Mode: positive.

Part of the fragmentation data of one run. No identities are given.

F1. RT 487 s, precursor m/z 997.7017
m/z | Relative
--- | ---
89.0592 | 83
993.7537 | 222
994.6772 | 53
994.7493 | 116
997.7015 | 10000

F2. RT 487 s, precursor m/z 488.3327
m/z | Relative
--- | ---
85.1009 | 101
89.0588 | 530
124.0800 | 128
133.0853 | 472
144.0769 | 65
146.0939 | 65
155.0983 | 193
166.0889 | 108
177.1122 | 514
188.1026 | 100
199.1265 | 197
221.1380 | 192
232.1302 | 62
254.1419 | 104
351.1997 | 187
351.6999 | 118
362.2281 | 59
477.3416 | 175
477.8443 | 110
481.2605 | 69
485.8531 | 68
488.3323 | 10000

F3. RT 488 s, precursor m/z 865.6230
m/z | Relative
--- | ---
861.6731 | 109
865.6232 | 10000

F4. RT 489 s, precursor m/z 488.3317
m/z | Relative
--- | ---
85.1002 | 72
89.0580 | 329
102.0677 | 84
111.0731 | 61
111.1152 | 61
113.1347 | 61
125.1335 | 63
133.0865 | 180
155.0982 | 88
166.0885 | 170
177.1098 | 245
188.1022 | 186
233.1190 | 154
254.1506 | 105
298.1758 | 64
351.2047 | 77
351.7026 | 87
477.8393 | 101
481.2650 | 85
485.8498 | 72
486.3539 | 93
488.3314 | 10000

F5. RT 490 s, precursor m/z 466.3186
m/z | Relative
--- | ---
80.0548 | 93
89.0570 | 456
102.0673 | 154
133.0632 | 148
133.0862 | 218
146.0928 | 93
164.8318 | 107
177.1137 | 142
179.1567 | 90
211.1269 | 134
236.2206 | 122
254.1476 | 102
282.2865 | 90
310.3070 | 317
311.3151 | 125
321.1789 | 113
426.3857 | 102
431.3355 | 102
463.3943 | 137
463.4331 | 183
464.4247 | 148
466.3190 | 10000

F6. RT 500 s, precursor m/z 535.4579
m/z | Relative
--- | ---
85.1019 | 2351
89.0576 | 3088
90.0614 | 737
97.1004 | 807
133.0869 | 8613
159.0735 | 526
169.1959 | 1316
177.1152 | 2211
237.1924 | 754
253.1030 | 632
283.1743 | 5542
284.1827 | 684
341.3358 | 877
491.4299 | 842
491.4766 | 544
492.4530 | 825
532.3502 | 2561
532.4118 | 965
532.6901 | 842
532.8557 | 1176
533.3810 | 6753
535.4595 | 10000

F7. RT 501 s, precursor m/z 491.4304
m/z | Relative
--- | ---
85.0999 | 758
89.0603 | 3936
98.1040 | 729
125.1359 | 699
133.0835 | 5190
149.0950 | 962
151.0927 | 1545
177.1094 | 1371
195.1472 | 904
213.1594 | 1604
239.1482 | 2449
240.1536 | 904
253.2884 | 991
265.0597 | 787
380.0222 | 816
403.3784 | 1137
429.3755 | 962
447.4222 | 1779
451.3560 | 1283
488.4564 | 1691
489.4035 | 729
491.4329 | 10000

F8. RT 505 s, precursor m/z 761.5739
m/z | Relative
--- | ---
93.0697 | 461
101.0951 | 238
113.0607 | 262
117.0885 | 238
146.1153 | 246
178.1212 | 215
293.1964 | 238
386.3072 | 262
438.3737 | 223
488.2877 | 231
501.3839 | 277
649.4651 | 269
658.3904 | 238
757.5554 | 492
758.5786 | 369
759.0001 | 215
759.4473 | 469
759.5141 | 538
759.5508 | 1169
759.6003 | 600
760.0146 | 269
761.5751 | 10000

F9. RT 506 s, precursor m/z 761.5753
m/z | Relative
--- | ---
87.0429 | 169
88.0767 | 201
89.0603 | 207
117.0842 | 188
133.0833 | 226
193.0936 | 257
200.1253 | 220
204.1561 | 201
231.1553 | 169
255.1179 | 169
257.1065 | 176
361.2056 | 176
419.2384 | 176
423.3636 | 195
447.2935 | 169
483.3529 | 182
493.6852 | 213
715.4688 | 201
757.5186 | 420
758.5359 | 515
759.5375 | 709
761.5728 | 10000

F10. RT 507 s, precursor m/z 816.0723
m/z | Relative
--- | ---
101.0808 | 677
115.0749 | 1112
175.1338 | 1387
229.1397 | 516
233.1736 | 952
239.0853 | 484
331.2102 | 532
331.2406 | 806
349.2612 | 484
355.3903 | 484
357.2502 | 500
400.2740 | 532
454.2649 | 516
461.8099 | 1032
531.3969 | 484
648.9869 | 532
725.2872 | 548
727.9719 | 484
813.0893 | 742
813.5683 | 1903
814.0926 | 952
816.0634 | 10000

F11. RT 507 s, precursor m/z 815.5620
m/z | Relative
--- | ---
117.0900 | 516
137.1101 | 437
175.1296 | 561
184.0732 | 583
186.1324 | 359
291.2158 | 392
331.2013 | 381
390.2556 | 370
483.0364 | 381
540.3332 | 549
621.4113 | 426
703.4801 | 359
758.5269 | 370
769.5327 | 359
805.0745 | 370
811.5368 | 662
811.5853 | 740
812.5332 | 415
813.5292 | 403
813.5671 | 516
813.6219 | 482
815.5598 | 10000

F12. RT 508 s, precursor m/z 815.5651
m/z | Relative
--- | ---
87.0449 | 242
117.0898 | 273
157.1306 | 220
186.1236 | 470
204.1529 | 326
230.1653 | 273
393.3028 | 265
427.2092 | 273
487.3307 | 242
502.3495 | 235
532.3170 | 227
643.4648 | 242
737.3755 | 265
775.5103 | 288
799.5049 | 227
811.4748 | 311
811.5400 | 508
812.5231 | 227
812.5797 | 470
813.0792 | 750
813.5775 | 1394
815.5594 | 10000

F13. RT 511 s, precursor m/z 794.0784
m/z | Relative
--- | ---
108.0851 | 3279
115.0746 | 1212
117.0881 | 4739
161.1194 | 1818
166.1278 | 1653
173.1192 | 1019
175.1311 | 2369
176.1356 | 1102
184.0743 | 2727
204.1569 | 1901
233.1746 | 2783
262.1944 | 2122
291.2128 | 1488
320.1779 | 964
367.2701 | 1047
424.3667 | 992
599.4397 | 964
737.4727 | 1019
790.5688 | 1874
791.5013 | 2010
791.5841 | 10000
792.5389 | 1295

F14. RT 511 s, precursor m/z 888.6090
m/z | Relative
--- | ---
93.0706 | 674
115.0760 | 1581
117.0957 | 1140
143.1151 | 744
161.1246 | 674
191.1291 | 674
195.1508 | 767
331.2166 | 744
400.7351 | 744
411.2713 | 744
419.2648 | 1186
535.3453 | 651
562.7974 | 651
573.4214 | 1024
577.4328 | 698
666.4824 | 837
885.0719 | 837
885.3801 | 953
885.6384 | 1093
886.1405 | 1209
886.6371 | 1698
888.6097 | 10000

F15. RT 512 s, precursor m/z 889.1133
m/z | Relative
--- | ---
114.0516 | 845
126.0289 | 773
157.1199 | 966
193.1071 | 773
244.1678 | 821
262.2069 | 1328
267.1773 | 797
291.2202 | 1014
403.2747 | 725
425.3680 | 725
465.3381 | 797
531.0492 | 725
703.6085 | 845
723.3820 | 1014
808.0151 | 725
815.5608 | 1038
839.2355 | 725
885.6033 | 1280
886.1191 | 942
886.6188 | 1763
887.5958 | 1739
889.1108 | 10000

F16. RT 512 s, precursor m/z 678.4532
m/z | Relative
--- | ---
187.1019 | 1006
201.1426 | 1100
207.1071 | 912
217.1853 | 944
241.1309 | 1038
267.1677 | 912
277.8316 | 1100
282.2819 | 1383
303.1942 | 1038
305.2121 | 1132
368.3284 | 1163
373.2650 | 2107
445.3137 | 975
525.3477 | 944
618.5031 | 912
657.2772 | 944
661.3366 | 1132
674.4800 | 1195
675.4602 | 4182
676.4586 | 2673
676.4826 | 3364
678.4535 | 10000

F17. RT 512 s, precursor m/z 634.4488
m/z | Relative
--- | ---
87.0450 | 763
99.0781 | 785
111.1220 | 785
130.0966 | 1547
167.0928 | 763
177.1116 | 695
211.0959 | 1547
217.1139 | 807
239.1777 | 740
257.2176 | 807
280.2708 | 763
368.3313 | 875
382.3237 | 695
405.3492 | 785
411.3660 | 763
445.3392 | 1256
446.3523 | 852
475.2429 | 740
566.3406 | 785
631.4549 | 2040
632.5000 | 1862
634.4507 | 10000

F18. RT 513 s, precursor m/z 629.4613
m/z | Relative
--- | ---
108.0861 | 1522
133.0839 | 2935
175.1535 | 1522
190.9023 | 2336
211.0892 | 3098
226.0972 | 1631
241.1976 | 1902
282.2973 | 1467
315.1880 | 1522
381.2294 | 1467
405.2832 | 1685
445.3521 | 1793
449.2732 | 1631
466.3438 | 1467
503.3058 | 1576
607.0920 | 1740
607.4996 | 1522
626.4082 | 3152
626.4623 | 2827
627.2255 | 1631
627.4839 | 5815
629.4568 | 10000

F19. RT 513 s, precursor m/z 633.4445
m/z | Relative
--- | ---
98.9829 | 475
117.0911 | 674
125.1311 | 396
210.0784 | 608
211.0928 | 1070
342.2137 | 423
384.2634 | 436
409.1913 | 925
409.2784 | 489
428.3490 | 660
430.2611 | 383
521.3290 | 436
522.3245 | 449
560.2941 | 423
560.9089 | 383
613.4899 | 449
628.3145 | 423
630.4694 | 1532
631.4365 | 1057
631.4737 | 740
631.5514 | 396
633.4518 | 10000

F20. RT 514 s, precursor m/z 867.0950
m/z | Relative
--- | ---
137.1082 | 1002
166.1322 | 1142
175.1340 | 1423
204.1542 | 741
233.1716 | 861
244.1626 | 561
269.1462 | 561
306.2256 | 681
361.2520 | 561
371.2293 | 561
434.6962 | 661
483.3602 | 601
780.0058 | 841
788.0081 | 641
814.5540 | 661
863.5785 | 1222
863.6425 | 3769
864.5462 | 581
864.6216 | 2004
865.1141 | 781
865.4830 | 741
867.0947 | 10000

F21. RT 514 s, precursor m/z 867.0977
m/z | Relative
--- | ---
101.0947 | 968
175.1334 | 1734
209.1339 | 743
215.0295 | 766
233.1749 | 1531
284.2091 | 698
302.7174 | 856
307.1864 | 834
386.2625 | 676
389.2497 | 968
448.3007 | 766
497.3964 | 676
570.3625 | 698
679.4418 | 923
723.4912 | 923
781.0391 | 721
863.5664 | 766
863.6413 | 2477
864.1402 | 766
864.6438 | 1126
865.5907 | 2320
867.0963 | 10000

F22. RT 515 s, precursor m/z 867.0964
m/z | Relative
--- | ---
87.0406 | 517
101.0999 | 573
153.0818 | 684
158.0867 | 647
176.1349 | 591
288.1834 | 610
361.1920 | 555
377.2716 | 628
447.2687 | 628
474.3935 | 591
489.3184 | 517
505.3387 | 684
525.8345 | 517
561.3738 | 573
851.5751 | 758
863.5699 | 1497
863.6580 | 2365
864.1096 | 758
864.5973 | 1109
864.6745 | 1017
865.1294 | 758
867.0955 | 10000

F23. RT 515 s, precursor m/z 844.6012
m/z | Relative
--- | ---
81.0708 | 4050
108.0849 | 4050
117.0902 | 5444
159.1535 | 4050
166.1329 | 3925
175.1075 | 5317
175.1322 | 5571
197.0795 | 4432
217.1728 | 4177
233.1733 | 5696
254.1787 | 5189
263.2007 | 5065
291.2191 | 6838
381.7831 | 4432
766.0121 | 4050
800.5398 | 5065
839.9429 | 3925
840.5709 | 5317
841.0457 | 4938
841.5862 | 10000
842.6150 | 4050
842.6533 | 4432

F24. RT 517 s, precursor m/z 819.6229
m/z | Relative
--- | ---
117.0916 | 3750
125.0966 | 4117
153.1299 | 2500
166.1287 | 3455
167.1253 | 3676
233.1782 | 4336
262.1900 | 2500
291.2150 | 6395
311.1307 | 2940
349.2589 | 3969
368.2776 | 2793
657.4671 | 3160
754.2015 | 2940
761.4891 | 4043
815.5510 | 7648
815.6043 | 3824
816.0428 | 7129
816.5546 | 10000
817.0971 | 3309
817.5494 | 5071
817.6038 | 5000
817.6727 | 2940

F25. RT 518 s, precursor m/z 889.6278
m/z | Relative
--- | ---
100.0739 | 267
111.0603 | 339
115.0760 | 288
133.0850 | 606
175.1300 | 349
217.1242 | 288
227.2057 | 545
235.1650 | 349
300.6938 | 339
302.2029 | 288
351.2152 | 329
419.2280 | 391
689.4503 | 473
785.5408 | 267
831.1951 | 319
834.5464 | 308
885.5624 | 278
885.6192 | 411
885.6764 | 329
886.6052 | 401
887.6123 | 905
889.6208 | 10000

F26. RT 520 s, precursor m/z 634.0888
m/z | Relative
--- | ---
117.0888 | 1440
189.0065 | 894
193.0921 | 864
211.0899 | 1355
215.1537 | 864
253.1621 | 1153
257.1315 | 894
293.2307 | 951
309.1703 | 1124
374.2235 | 980
379.3446 | 951
380.2867 | 894
444.9475 | 864
505.3387 | 1326
617.4537 | 2881
618.4591 | 951
630.8216 | 894
631.4608 | 1440
631.4948 | 1556
632.4222 | 2737
632.4952 | 1239
634.0927 | 10000

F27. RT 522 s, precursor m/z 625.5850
m/z | Relative
--- | ---
245.9366 | 233
247.9315 | 204
267.9420 | 202
269.9366 | 208
287.9472 | 211
289.9448 | 239
331.9507 | 215
351.9644 | 201
393.9706 | 307
413.9765 | 223
455.9902 | 241
475.9945 | 267
477.9897 | 334
540.0047 | 1031
558.0174 | 387
622.0291 | 10000
623.0313 | 2678
624.0356 | 539

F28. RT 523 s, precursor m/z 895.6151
m/z | Relative
--- | ---
117.0922 | 2574
161.1311 | 858
175.1286 | 3078
184.0715 | 1154
199.1184 | 917
205.0757 | 887
234.1780 | 1183
251.1118 | 858
272.0414 | 917
291.2004 | 1154
400.2956 | 947
429.3088 | 858
621.4389 | 1628
731.5331 | 1213
751.4978 | 887
810.5450 | 976
858.6701 | 858
885.1144 | 1124
892.6063 | 1301
892.6362 | 1420
893.6473 | 3432
895.6169 | 10000

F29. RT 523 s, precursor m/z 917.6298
m/z | Relative
--- | ---
115.0820 | 857
222.0986 | 1086
291.2209 | 943
330.7301 | 1257
342.9208 | 1028
400.9605 | 771
401.2408 | 800
526.3207 | 857
545.4205 | 771
632.4271 | 1229
679.4661 | 972
701.4827 | 914
715.5122 | 771
779.5840 | 1257
789.9990 | 1628
795.5613 | 1000
830.6057 | 943
909.4943 | 914
914.6110 | 1458
914.6767 | 1057
915.6818 | 2142
917.6282 | 10000

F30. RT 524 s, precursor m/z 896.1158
m/z | Relative
--- | ---
117.0916 | 800
166.1278 | 640
190.9150 | 780
196.1542 | 620
233.1788 | 1920
243.1580 | 660
252.9889 | 620
373.2531 | 740
413.2371 | 580
417.2924 | 640
423.1817 | 700
447.2639 | 700
518.3876 | 620
587.4156 | 740
607.4180 | 660
743.4846 | 660
892.6796 | 620
893.1259 | 740
893.5704 | 780
893.6406 | 1060
894.6025 | 1820
896.1140 | 10000

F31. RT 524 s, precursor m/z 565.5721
m/z | Relative
--- | ---
109.0643 | 978
121.0888 | 826
133.0812 | 1009
229.0031 | 1040
281.2979 | 3027
282.2333 | 1284
282.2763 | 5962
283.2927 | 1926
299.2733 | 795
299.3116 | 1804
309.3203 | 2844
310.3079 | 4863
311.3164 | 948
327.3068 | 887
366.1097 | 978
389.1833 | 978
562.4153 | 1437
562.8624 | 856
563.3020 | 978
563.3708 | 2111
563.4163 | 1345
565.5653 | 10000

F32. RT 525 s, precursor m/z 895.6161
m/z | Relative
--- | ---
115.0731 | 460
117.0951 | 443
132.0977 | 443
166.1336 | 624
175.1196 | 723
197.1355 | 394
215.1451 | 493
247.0202 | 410
359.2105 | 394
363.9158 | 509
380.2850 | 526
433.2654 | 476
563.3807 | 673
591.2344 | 410
885.6279 | 460
891.2695 | 460
891.6534 | 526
892.6513 | 558
893.1215 | 476
893.5887 | 410
893.6532 | 1182
895.6145 | 10000

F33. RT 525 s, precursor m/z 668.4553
m/z | Relative
--- | ---
115.0751 | 5598
166.1264 | 6931
206.1415 | 3865
208.1287 | 4265
232.2035 | 3999
245.1439 | 4532
285.2799 | 4665
298.2817 | 4932
301.2007 | 4265
311.2913 | 3999
325.2186 | 4932
381.2404 | 4132
432.6791 | 4532
437.4290 | 4132
447.3044 | 5865
497.4358 | 4265
584.3504 | 4665
664.9319 | 4798
665.4719 | 10000
665.5242 | 4665
666.4365 | 4932
666.6022 | 3999

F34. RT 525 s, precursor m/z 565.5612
m/z | Relative
--- | ---
115.0738 | 751
165.0876 | 729
210.0778 | 665
247.8235 | 622
248.1844 | 665
281.2977 | 880
282.2799 | 3477
283.2852 | 1309
299.3052 | 1288
300.2947 | 708
309.3294 | 2554
310.3121 | 7383
311.3109 | 966
313.2633 | 729
321.0539 | 687
327.3395 | 1180
328.3351 | 923
381.2195 | 644
562.5081 | 773
563.3627 | 1309
563.4467 | 858
565.5609 | 10000

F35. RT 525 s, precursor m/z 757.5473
m/z | Relative
--- | ---
147.0991 | 294
175.1339 | 477
177.1245 | 321
181.0893 | 257
293.2374 | 330
367.2189 | 477
381.9286 | 294
425.3068 | 303
453.7675 | 413
468.0460 | 294
557.3639 | 266
702.1298 | 367
705.1108 | 303
710.4697 | 339
735.5271 | 312
753.5350 | 349
753.5880 | 294
753.9783 | 349
755.3751 | 330
755.4836 | 330
755.5569 | 596
757.5381 | 10000

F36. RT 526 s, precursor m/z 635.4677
m/z | Relative
--- | ---
99.0829 | 952
117.9620 | 863
137.1061 | 1012
144.0743 | 893
177.1115 | 1220
185.1164 | 833
211.0981 | 1517
250.8417 | 1161
280.1890 | 982
324.3418 | 1101
331.1481 | 1279
383.2787 | 1042
389.2736 | 952
390.3075 | 952
549.3564 | 1131
617.4518 | 4822
618.4520 | 1042
632.4855 | 1488
633.4481 | 6904
633.5079 | 952
633.9351 | 923
635.4701 | 10000

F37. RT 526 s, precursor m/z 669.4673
m/z | Relative
--- | ---
99.0781 | 1752
117.0882 | 831
185.1113 | 1068
188.1061 | 920
195.1488 | 1188
203.1379 | 831
205.1336 | 1068
215.1430 | 1009
253.1610 | 1009
259.1609 | 801
287.1985 | 801
298.1834 | 801
301.7310 | 891
327.2652 | 891
347.2091 | 831
560.5864 | 891
601.3258 | 950
624.9529 | 831
649.9078 | 1039
667.5253 | 1632
667.7618 | 950
669.4730 | 10000

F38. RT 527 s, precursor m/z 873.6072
m/z | Relative
--- | ---
87.0370 | 371
117.0903 | 682
175.1330 | 1235
180.1077 | 361
195.1519 | 482
204.1580 | 422
233.1658 | 602
427.2833 | 351
445.3240 | 411
459.2785 | 351
465.3284 | 422
505.3326 | 351
506.3548 | 341
533.3216 | 432
534.3771 | 341
738.4978 | 371
840.6105 | 371
870.6557 | 442
871.1263 | 913
871.6304 | 1806
871.6752 | 572
873.6025 | 10000

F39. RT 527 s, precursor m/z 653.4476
m/z | Relative
--- | ---
79.0640 | 2203
117.0895 | 3035
157.1196 | 2679
175.1320 | 4761
179.1104 | 1965
186.1247 | 3572
195.1329 | 1904
211.0867 | 2262
214.1559 | 2380
244.1683 | 2203
253.1857 | 1786
274.1769 | 2441
411.3618 | 2500
413.3715 | 1786
437.2743 | 2083
447.2834 | 3154
464.3040 | 1965
633.4374 | 1904
635.6472 | 1786
650.4779 | 1904
651.4473 | 3035
653.4438 | 10000

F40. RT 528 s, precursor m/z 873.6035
m/z | Relative
--- | ---
101.0979 | 594
115.0719 | 442
133.0845 | 652
137.1098 | 605
173.1343 | 419
233.1749 | 1293
303.2166 | 664
311.1155 | 349
331.2187 | 512
340.2577 | 361
373.2670 | 349
398.9906 | 349
679.4598 | 431
695.9595 | 373
707.4727 | 419
869.5962 | 547
870.3163 | 396
870.6080 | 838
871.1379 | 652
871.5273 | 442
871.6213 | 1665
873.6042 | 10000

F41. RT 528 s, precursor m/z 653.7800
m/z | Relative
--- | ---
87.0427 | 3122
117.0913 | 2063
147.1190 | 2856
175.0954 | 1587
184.0747 | 1746
196.1391 | 1587
198.1012 | 1799
239.7940 | 2116
253.1923 | 1957
257.1426 | 1692
287.0325 | 1641
302.2093 | 1641
338.7074 | 1587
355.2787 | 2063
393.3406 | 1905
398.7713 | 1905
504.3204 | 1641
623.3985 | 1641
651.4687 | 2539
651.9349 | 3438
652.1160 | 1692
653.7703 | 10000

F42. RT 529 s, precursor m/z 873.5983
m/z | Relative
--- | ---
117.0897 | 320
137.1070 | 233
143.0766 | 254
168.1273 | 225
175.1346 | 523
200.1274 | 211
233.1820 | 204
247.0960 | 218
280.2703 | 233
291.2108 | 262
378.7992 | 233
447.2813 | 334
537.8688 | 291
556.3826 | 283
564.3883 | 247
870.6166 | 276
870.7774 | 225
871.1216 | 291
871.5666 | 283
871.6268 | 545
871.9385 | 276
873.6016 | 10000

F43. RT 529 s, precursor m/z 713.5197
m/z | Relative
--- | ---
85.0640 | 513
108.0811 | 653
113.0596 | 606
175.1405 | 576
197.0586 | 451
211.0926 | 529
233.1893 | 467
240.2368 | 420
280.2644 | 576
291.2156 | 544
295.1976 | 420
396.7195 | 451
410.2514 | 451
422.9527 | 560
653.4178 | 482
678.7739 | 482
700.2061 | 653
709.4615 | 467
710.5486 | 467
711.4524 | 576
711.5454 | 1353
713.5201 | 10000

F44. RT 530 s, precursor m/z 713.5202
m/z | Relative
--- | ---
81.0311 | 251
101.0579 | 269
103.0756 | 260
108.0857 | 287
142.0571 | 242
206.1143 | 341
239.1560 | 341
241.1191 | 269
263.1348 | 269
272.9682 | 251
283.1694 | 269
288.1988 | 251
352.2523 | 296
403.2541 | 260
429.7632 | 269
438.7836 | 242
486.3182 | 269
487.3313 | 305
607.4081 | 296
653.7706 | 475
711.5299 | 887
713.5170 | 10000

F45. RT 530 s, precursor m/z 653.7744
m/z | Relative
--- | ---
108.0859 | 824
117.0898 | 1051
119.0891 | 938
137.0635 | 1023
137.1078 | 2245
144.0841 | 1023
161.1198 | 795
167.1298 | 994
235.0928 | 994
272.1878 | 852
357.2861 | 1023
401.2380 | 938
417.2719 | 881
440.3747 | 852
452.5110 | 767
458.3649 | 881
489.3308 | 767
491.3127 | 852
507.3123 | 881
616.5638 | 824
651.5026 | 2188
653.7700 | 10000

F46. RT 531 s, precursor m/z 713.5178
m/z | Relative
--- | ---
97.0268 | 348
108.0843 | 662
117.0905 | 434
132.1008 | 456
143.0849 | 326
187.1470 | 337
233.1732 | 391
280.1339 | 358
314.1792 | 348
315.2011 | 358
391.2248 | 391
505.3598 | 369
507.3598 | 348
523.3932 | 337
627.3326 | 348
643.9877 | 358
709.7196 | 413
710.5142 | 478
710.5706 | 380
711.4279 | 651
711.5334 | 521
713.5170 | 10000

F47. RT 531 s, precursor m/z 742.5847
m/z | Relative
--- | ---
99.0821 | 2407
225.0419 | 2507
262.2537 | 10000
263.2547 | 2474
265.2698 | 1492
280.2628 | 2102
281.0472 | 2068
282.0602 | 1593
299.0582 | 3899
300.0612 | 2000
302.0548 | 1864
355.0756 | 1390
503.1256 | 1694
504.1058 | 1593
544.5060 | 3594
562.5126 | 5728
563.5263 | 3086
724.5841 | 5322
725.5845 | 3662
739.5447 | 1864
739.5847 | 1898
740.6064 | 1492

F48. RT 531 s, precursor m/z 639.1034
m/z | Relative
--- | ---
81.0318 | 848
133.0978 | 823
175.1259 | 848
233.1742 | 1028
257.8339 | 1105
259.8415 | 745
281.8477 | 848
302.2194 | 1157
313.0996 | 823
335.1816 | 823
385.2920 | 745
419.2414 | 874
457.3394 | 848
527.3383 | 900
590.3974 | 1028
609.0627 | 771
616.2147 | 797
635.4607 | 1285
636.4460 | 925
637.3220 | 771
637.4679 | 771
639.0961 | 10000

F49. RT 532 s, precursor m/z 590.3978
m/z | Relative
--- | ---
109.1066 | 848
114.9930 | 771
149.1337 | 745
250.1771 | 823
264.1954 | 720
310.3119 | 1080
344.1831 | 720
425.2719 | 745
451.3605 | 745
495.3009 | 848
496.3262 | 720
507.0185 | 745
563.3789 | 900
587.0467 | 900
587.3175 | 1285
587.3989 | 771
587.4391 | 1105
587.5480 | 10000
588.2782 | 848
588.5093 | 951
588.5570 | 5190
590.4017 | 5474

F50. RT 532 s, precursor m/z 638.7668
m/z | Relative
--- | ---
101.0939 | 1172
108.0854 | 2252
115.0766 | 1532
116.9927 | 1217
117.0909 | 1757
137.1086 | 1802
145.0664 | 1397
194.1163 | 1577
195.1486 | 2478
242.2560 | 1442
244.1658 | 2658
258.1635 | 1622
296.2556 | 1217
321.1401 | 1397
341.3103 | 1217
388.2946 | 1217
438.1044 | 1352
579.4863 | 1172
617.5565 | 1172
635.4640 | 2704
636.4250 | 2028
638.7596 | 10000

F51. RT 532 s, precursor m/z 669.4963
m/z | Relative
--- | ---
103.0752 | 850
108.0851 | 1877
117.0866 | 968
147.0719 | 909
166.1290 | 792
191.0680 | 792
198.0791 | 1144
236.2318 | 909
254.1296 | 909
265.1053 | 792
300.2757 | 821
313.2804 | 821
332.2202 | 997
381.2279 | 997
439.2855 | 1056
459.7921 | 821
648.8327 | 997
663.8696 | 997
666.4331 | 968
667.4467 | 1583
667.4987 | 1495
669.4959 | 10000

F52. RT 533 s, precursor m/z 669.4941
m/z | Relative
--- | ---
87.0413 | 615
108.0844 | 1300
117.0900 | 1560
133.0926 | 756
166.0883 | 709
166.1282 | 733
187.9557 | 922
229.2046 | 662
259.1427 | 638
264.2681 | 1229
265.2725 | 662
284.8113 | 638
340.2321 | 756
395.2498 | 756
411.2573 | 709
540.3184 | 638
653.7676 | 828
666.5123 | 1182
666.8059 | 1040
667.5073 | 1205
667.9776 | 685
669.4927 | 10000

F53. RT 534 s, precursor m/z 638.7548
m/z | Relative
--- | ---
95.0877 | 1208
108.0867 | 2125
153.0831 | 1292
163.0797 | 1542
185.1193 | 1292
227.1262 | 1500
230.1564 | 1375
241.0164 | 1292
248.1624 | 1333
373.0340 | 1333
417.6749 | 1208
420.2817 | 1417
439.2897 | 1750
612.3934 | 1166
618.3958 | 1417
621.4163 | 1417
622.0823 | 1583
634.0306 | 1333
635.4282 | 1958
635.4811 | 2834
636.4102 | 2250
638.7640 | 10000

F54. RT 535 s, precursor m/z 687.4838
m/z | Relative
--- | ---
117.0919 | 7255
137.1090 | 4956
157.1229 | 3717
158.0930 | 3717
159.1414 | 4161
173.1586 | 3453
185.1172 | 4336
196.1222 | 3097
217.0813 | 3364
233.1725 | 3364
272.1979 | 5575
325.1196 | 3186
325.8772 | 3275
429.3054 | 3542
436.3020 | 3275
445.8447 | 3364
582.3444 | 4514
584.0377 | 3895
671.4657 | 3628
684.4887 | 5400
685.4969 | 10000
685.5348 | 5753

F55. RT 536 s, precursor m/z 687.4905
m/z | Relative
--- | ---
81.0683 | 5138
89.0586 | 4955
108.0816 | 5686
115.0735 | 3303
115.1096 | 5138
166.1246 | 5045
173.1498 | 3670
175.1335 | 3577
185.1380 | 4588
208.1335 | 4678
233.1794 | 3854
313.1913 | 3394
319.1730 | 3394
331.2278 | 4037
374.2622 | 3577
429.2639 | 3487
497.3552 | 3761
505.3302 | 3670
563.3820 | 5412
684.9807 | 3761
685.4191 | 7521
685.5165 | 10000

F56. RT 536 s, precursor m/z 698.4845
m/z | Relative
--- | ---
81.0288 | 898
133.0881 | 1578
175.1302 | 1703
201.1617 | 1362
226.1551 | 929
247.8281 | 1053
259.1106 | 929
281.1673 | 959
395.2394 | 959
408.2528 | 1207
435.1708 | 1207
461.2851 | 1083
533.9660 | 991
545.4064 | 898
555.3483 | 1733
638.7556 | 1765
675.6788 | 1022
694.9807 | 1425
695.2144 | 1362
695.5420 | 1146
695.9781 | 1425
698.4847 | 10000

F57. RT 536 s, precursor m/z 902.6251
m/z | Relative
--- | ---
99.0825 | 1200
117.0895 | 800
168.1252 | 853
175.1321 | 1520
225.1640 | 1014
233.1765 | 1147
260.1795 | 774
291.2312 | 1121
349.2588 | 774
349.7512 | 774
378.7878 | 960
549.1755 | 960
662.4543 | 960
778.4677 | 827
851.2433 | 960
898.6505 | 1121
899.6288 | 880
899.6976 | 934
900.1542 | 1280
900.6332 | 1014
900.6916 | 1174
902.6282 | 10000

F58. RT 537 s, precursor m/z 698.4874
m/z | Relative
--- | ---
108.0860 | 1223
231.2036 | 1188
244.1615 | 1008
247.8253 | 1043
272.1718 | 971
288.1972 | 1080
297.2042 | 1368
317.1568 | 1115
377.2426 | 1151
403.2338 | 1115
417.2443 | 1403
431.2611 | 971
466.8014 | 1188
467.8167 | 1151
604.4193 | 1115
635.4253 | 1296
663.3899 | 1115
682.6667 | 1439
693.9865 | 1476
695.2025 | 2339
695.9727 | 1043
698.4850 | 10000

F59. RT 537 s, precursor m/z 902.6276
m/z | Relative
--- | ---
138.0586 | 690
146.1151 | 643
175.1236 | 809
204.1530 | 1119
233.1743 | 857
271.6984 | 738
297.9927 | 833
309.1616 | 666
314.7315 | 786
391.7959 | 666
505.3311 | 976
563.3879 | 666
664.4907 | 738
678.2831 | 619
714.4388 | 976
741.5396 | 643
750.8314 | 762
844.2432 | 905
899.6265 | 1523
900.1254 | 1024
900.5917 | 643
902.6225 | 10000

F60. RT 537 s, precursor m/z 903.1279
m/z | Relative
--- | ---
99.0787 | 896
108.0848 | 896
137.1073 | 1535
166.1265 | 804
175.1343 | 749
204.1549 | 914
255.1841 | 1005
291.2205 | 877
322.2227 | 1042
416.3041 | 859
601.4886 | 1097
613.7786 | 768
795.5490 | 877
899.4653 | 768
899.6188 | 676
899.6600 | 1133
900.1233 | 1115
900.1705 | 896
900.6488 | 1444
901.1544 | 695
901.6001 | 2943
903.1247 | 10000
